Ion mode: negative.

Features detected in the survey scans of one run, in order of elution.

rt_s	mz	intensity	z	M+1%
844	184.881	5.1e0	-	-
845	169.881	8.1e0	-	-
845	102.935	8.1e0	-	-
845	104.930	4.1e0	-	-
846	162.892	2.8e1	-	-
846	123.906	6.1e0	-	-
847	144.887	1.8e1	-	-
848	485.271	1.9e1	-	-
848	144.923	1.1e1	-	-
848	113.923	1.0e1	-	-
848	125.927	9.4e0	-	-
849	140.898	1.4e1	-	-
850	101.969	1.0e1	-	-
850	925.233	9.1e0	-	-
851	159.890	2.4e1	-	-
851	270.864	4.1e0	-	-
852	242.862	8.1e0	-	-
853	485.283	2.3e1	-	-
853	169.876	7.6e0	-	-
854	156.896	1.9e1	-	-
854	982.573	1.0e1	-	-
854	180.843	6.1e0	-	-
854	142.940	3.0e0	-	-
855	299.260	1.0e1	-	-
856	136.895	1.0e1	-	-
856	143.897	9.1e0	-	-
857	158.888	1.3e1	-	-
857	167.878	8.1e0	-	-
857	216.854	4.1e0	-	-
858	158.892	2.1e1	-	-
858	144.926	7.1e0	-	-
858	344.858	5.1e0	-	-
859	244.856	6.8e0	-	-
860	178.848	1.5e1	-	-
860	113.928	1.2e1	-	-
860	114.937	1.2e1	-	-
860	199.853	9.1e0	-	-
861	123.903	9.1e0	-	-
861	190.884	7.1e0	-	-
862	713.180	1.6e1	-	-
862	201.894	1.3e1	-	-
862	148.897	8.1e0	-	-
862	259.822	7.1e0	-	-
863	101.934	1.1e1	-	-
863	425.107	3.0e0	-	-
865	353.198	1.4e1	-	-
866	485.278	2.1e1	-	-
866	140.898	1.0e1	-	-
866	145.969	8.1e0	-	-
866	320.752	5.1e0	-	-
867	156.892	2.3e1	-	-
867	125.929	1.3e1	-	-
869	143.898	8.1e0	-	-
870	137.008	6.1e0	-	-
871	144.885	2.4e1	-	-
871	656.415	1.7e1	-	-
871	118.926	1.3e1	-	-
872	311.164	6.1e0	-	-
874	113.925	1.1e1	-	-
876	789.204	9.1e0	-	-
877	925.236	1.2e1	-	-
877	180.937	1.0e1	-	-
877	260.807	9.7e0	-	-
879	198.896	1.7e1	-	-
879	201.890	1.3e1	-	-
882	169.872	1.0e1	-	-
883	926.212	1.2e1	-	-
883	113.926	1.0e1	-	-
884	178.841	1.5e1	-	-
885	136.892	7.2e0	-	-
886	713.181	1.8e1	-	-
886	198.893	1.8e1	-	-
887	118.928	1.8e1	-	-
887	180.935	1.4e1	-	-
888	182.987	8.1e0	-	-
889	144.880	1.8e1	-	-
890	123.904	1.5e1	-	-
891	353.201	2.4e1	-	-
891	178.847	1.4e1	-	-
891	274.789	8.1e0	-	-
891	184.893	6.6e0	-	-
891	269.780	4.1e0	-	-
892	199.848	1.5e1	-	-
892	264.815	1.3e1	-	-
893	148.900	6.1e0	-	-
894	198.896	2.1e1	-	-
894	234.816	1.1e1	-	-
895	134.893	2.2e1	-	-
895	485.292	1.9e1	-	-
895	123.902	1.6e1	-	-
895	200.853	1.5e1	-	-
896	714.181	1.3e1	-	-
897	160.933	1.7e1	-	-
897	188.881	8.1e0	-	-
899	160.893	3.0e1	-	-
899	260.820	1.8e1	-	-
899	140.902	1.4e1	-	-
899	261.812	1.2e1	-	-
899	404.710	9.5e0	-	-
900	269.768	1.1e1	-	-
900	102.933	6.3e0	-	-
900	196.898	5.1e0	-	-
901	190.888	9.1e0	-	-
901	241.862	8.1e0	-	-
901	144.920	7.2e0	-	-
901	125.930	7.1e0	-	-
902	182.989	7.1e0	-	-
903	795.526	2.7e1	-	-
903	713.168	2.5e1	-	-
903	132.917	7.1e0	-	-
903	247.817	7.1e0	-	-
904	122.970	1.2e1	-	-
904	234.867	9.1e0	-	-
905	258.816	1.7e1	-	-
905	259.818	1.7e1	-	-
905	245.814	1.3e1	-	-
905	505.151	7.0e0	-	-
906	114.932	2.1e1	-	-
906	143.900	1.9e1	-	-
906	167.879	1.2e1	-	-
907	293.177	1.9e1	-	-
907	214.829	1.6e1	-	-
907	190.886	1.5e1	-	-
907	637.140	1.2e1	-	-
908	118.927	1.6e1	-	-
909	325.182	1.8e1	-	-
909	796.524	1.5e1	-	-
909	154.946	9.1e0	-	-
910	148.900	1.7e1	-	-
910	238.865	1.7e1	-	-
910	122.966	1.1e1	-	-
910	189.880	8.7e0	-	-
911	200.858	2.0e1	-	-
912	262.816	2.2e1	-	-
912	238.869	1.9e1	-	-
912	256.818	1.7e1	-	-
912	593.152	1.2e1	-	-
912	293.171	1.1e1	-	-
912	244.815	9.4e0	-	-
913	714.167	2.0e1	-	-
913	260.817	1.9e1	-	-
913	789.191	9.1e0	-	-
914	200.894	1.4e1	-	-
914	145.894	1.3e1	-	-
914	132.864	8.1e0	-	-
915	134.867	1.8e1	-	-
915	201.857	7.8e0	-	-
916	158.893	3.1e1	-	-
916	169.876	2.1e1	-	-
917	457.311	2.7e1	-	-
917	176.840	1.3e1	-	-
917	174.864	1.3e1	-	-
917	184.891	1.0e1	-	-
917	465.306	5.1e0	-	-
918	925.215	2.9e1	-	-
918	200.854	2.0e1	-	-
918	264.821	1.8e1	-	-
918	637.155	1.0e1	-	-
919	199.850	2.6e1	-	-
919	143.896	2.4e1	-	-
919	926.254	2.3e1	-	-
919	136.892	1.0e1	-	-
920	167.877	1.2e1	-	-
920	715.171	1.0e1	-	-
920	756.480	5.1e0	-	-
921	101.931	1.8e1	-	-
922	262.822	2.3e1	-	-
923	125.900	2.8e1	-	-
923	259.815	1.9e1	-	-
924	240.868	1.9e1	-	-
924	585.363	1.5e1	-	-
924	247.823	6.1e0	-	-
925	145.899	1.7e1	-	-
925	190.888	1.3e1	-	-
925	471.161	6.8e0	-	-
926	293.175	1.7e1	-	-
926	242.815	1.1e1	-	-
926	203.870	9.1e0	-	-
927	176.851	1.6e1	-	-
928	805.176	1.2e1	-	-
929	325.185	2.1e1	-	-
929	237.875	1.1e1	-	-
929	246.825	1.0e1	-	-
931	154.943	9.1e0	-	-
931	127.896	9.1e0	-	-
932	822.532	2.7e1	1	48
932	714.185	2.4e1	1	43
932	485.282	2.2e1	-	-
933	1001.258	1.2e1	-	-
934	926.220	3.0e1	1	37
934	142.888	2.0e1	-	-
934	262.815	1.9e1	-	-
934	310.730	1.8e1	-	-
934	225.796	1.8e1	-	-
934	234.818	1.2e1	-	-
935	134.894	2.0e1	-	-
935	136.892	6.8e0	-	-
936	161.896	3.0e1	-	-
936	200.854	2.3e1	-	-
936	178.888	9.7e0	-	-
